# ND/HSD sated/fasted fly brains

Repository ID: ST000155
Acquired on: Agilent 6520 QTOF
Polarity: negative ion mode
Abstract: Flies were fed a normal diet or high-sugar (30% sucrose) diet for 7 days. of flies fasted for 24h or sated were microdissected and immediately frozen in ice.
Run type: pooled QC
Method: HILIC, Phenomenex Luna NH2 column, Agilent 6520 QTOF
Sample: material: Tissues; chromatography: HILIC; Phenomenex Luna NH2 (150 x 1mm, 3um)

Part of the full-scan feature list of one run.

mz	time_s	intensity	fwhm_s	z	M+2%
705.993	1406	3.6e3	8	-	-
691.975	1406	2.7e3	4	-	-
880.022	1406	2.6e3	112	-	-
194.939	1412	3.7e3	167	-	-
208.935	1420	3.8e3	255	-	-
194.939	1429	3.4e3	143	-	-
132.937	1435	2.7e3	106	-	-
210.920	1437	4.2e3	235	-	-
270.882	1441	2.9e3	139	-	-
457.832	1441	2.6e3	216	-	-
207.070	1446	4.7e3	356	-	-
257.925	1446	3.3e3	249	-	-
579.816	1447	2.9e3	214	-	-
638.783	1484	2.5e3	226	-	-
338.897	1494	6.2e3	257	1	-
270.881	1494	2.8e3	93	-	-
414.874	1534	6.0e3	246	-	-
210.921	1540	3.4e3	56	-	-
1040.037	1553	1.2e4	5	1	-
1040.037	1558	6.4e3	4	-	-
1001.917	1558	3.1e3	4	-	-
232.925	1559	2.5e4	260	-	-
370.869	1559	6.2e3	233	-	-
232.924	1566	1.9e4	8	-	-
174.954	1568	6.1e3	12	-	-
370.867	1569	4.8e3	14	-	-
207.069	1569	3.8e3	8	-	-
194.940	1594	3.7e3	77	-	-
174.956	1597	1.1e4	88	1	-
136.937	1615	1.8e4	89	-	-
534.809	1615	8.3e3	435	1	-
476.840	1615	6.7e3	414	-	-
578.816	1615	6.7e3	404	-	-
234.921	1615	5.9e3	109	-	-
172.958	1616	1.1e5	361	-	-
154.948	1616	7.0e4	353	-	-
173.958	1616	1.1e4	88	-	-
156.946	1616	5.5e3	80	1	-
656.793	1616	3.1e3	316	-	-
552.818	1616	3.0e3	405	-	-
